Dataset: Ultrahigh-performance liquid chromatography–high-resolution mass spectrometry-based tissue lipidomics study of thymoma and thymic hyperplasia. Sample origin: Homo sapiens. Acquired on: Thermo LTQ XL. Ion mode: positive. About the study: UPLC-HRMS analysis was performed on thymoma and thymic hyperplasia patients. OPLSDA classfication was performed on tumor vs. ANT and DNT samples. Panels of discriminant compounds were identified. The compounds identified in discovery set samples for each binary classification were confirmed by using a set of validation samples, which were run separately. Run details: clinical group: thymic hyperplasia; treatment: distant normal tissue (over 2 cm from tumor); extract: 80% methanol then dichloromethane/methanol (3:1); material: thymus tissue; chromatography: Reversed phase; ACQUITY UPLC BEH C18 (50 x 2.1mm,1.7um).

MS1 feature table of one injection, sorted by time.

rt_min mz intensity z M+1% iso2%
7.64 428.392 3.6e3 - - -
7.64 384.375 3.5e3 - - -
7.64 432.414 2.9e3 - - -
7.66 746.507 8.1e3 1 59 -
7.66 452.384 6.8e3 - - -
7.66 572.441 6.5e3 1 34 -
7.66 594.580 5.2e3 - - -
7.66 789.668 4.7e3 - - -
7.66 384.370 4.7e3 - - -
7.66 428.393 3.3e3 - - -
7.66 331.340 3.1e3 - - -
7.67 429.378 8.6e3 - - -
7.67 401.373 6.8e3 - - -
7.67 384.372 5.4e3 - - -
7.67 788.541 4.8e3 - - -
7.67 724.592 3.4e3 - - -
7.67 117.102 3.3e3 - - -
7.67 840.496 3.2e3 - - -
7.67 706.515 3.1e3 - - -
7.67 130.122 2.9e3 - - -
7.67 159.113 2.7e3 - - -
7.69 198.294 1.1e4 - - -
7.69 457.399 7.9e3 - - -
7.69 718.574 4.5e3 - - -
7.69 768.565 3.4e3 - - -
7.71 508.580 7.4e3 1 35 -
7.71 674.511 5.6e3 - - -
7.71 676.679 3.3e3 - - -
7.71 413.266 3.2e3 - - -
7.71 265.144 3.0e3 - - -
7.71 384.312 2.8e3 - - -
7.72 754.536 3.0e3 - - -
7.72 660.639 2.8e3 - - -
7.72 425.373 2.7e3 - - -
7.74 613.189 4.1e3 - - -
7.74 385.342 4.1e3 - - -
7.76 200.164 7.4e3 - - -
7.76 772.523 6.0e3 - - -
7.76 820.619 5.5e3 1 49 -
7.76 750.515 4.4e3 - - -
7.76 1068.774 2.9e3 - - -
7.76 750.576 2.7e3 - - -
7.76 141.138 2.7e3 - - -
7.77 685.434 9.7e3 - - -
7.77 851.547 3.7e3 - - -
7.77 256.176 3.7e3 - - -
7.77 799.602 2.9e3 - - -
7.79 610.540 3.8e3 - - -
7.79 747.616 3.8e3 - - -
7.79 773.536 3.8e3 - - -
7.81 736.542 3.1e4 1 42 11
7.81 1046.793 2.1e4 1 63 33
7.81 764.572 2.0e4 1 54 -
7.81 1091.849 8.4e3 1 66 27
7.81 1000.786 8.1e3 - - -
7.81 701.408 7.1e3 1 66 -
7.81 731.489 5.9e3 - - -
7.81 775.553 5.2e3 - - -
7.81 521.583 3.6e3 - - -
7.81 241.521 2.9e3 - - -
7.82 582.508 1.1e4 1 36 -
7.82 777.569 6.5e3 - - -
7.82 709.498 6.0e3 - - -
7.82 429.371 5.9e3 - - -
7.82 722.526 4.8e3 - - -
7.82 686.437 3.9e3 - - -
7.82 186.149 3.1e3 - - -
7.82 1069.778 2.7e3 - - -
7.84 836.615 1.3e4 - - -
7.84 780.587 4.4e3 - - -
7.84 176.107 3.5e3 - - -
7.84 608.382 2.8e3 - - -
7.84 192.138 2.8e3 - - -
7.86 1001.789 6.0e3 - - -
7.86 125.071 4.8e3 - - -
7.86 551.308 4.6e3 - - -
7.86 732.493 3.5e3 - - -
7.86 658.540 3.3e3 - - -
7.86 287.074 2.7e3 - - -
7.87 551.298 3.5e3 - - -
7.87 270.207 2.9e3 - - -
7.87 334.112 2.7e3 - - -
7.89 339.337 2.8e3 - - -
7.91 104.107 2.2e4 - - -
7.91 607.371 5.9e3 - - -
7.91 618.289 2.7e3 - - -
7.93 609.533 3.9e3 - - -
7.93 131.118 3.2e3 - - -
7.93 744.555 2.8e3 - - -
7.96 429.396 1.1e4 - - -
7.96 218.060 3.4e3 - - -
7.96 744.565 3.1e3 - - -
7.96 495.237 2.9e3 - - -
7.98 495.230 2.8e3 - - -
7.98 117.146 2.7e3 - - -
8.01 776.557 1.6e4 1 52 -
8.01 338.318 3.5e3 - - -
8.03 762.541 4.1e3 - - -
8.04 752.560 7.0e3 - - -
8.04 943.838 6.5e3 1 60 -
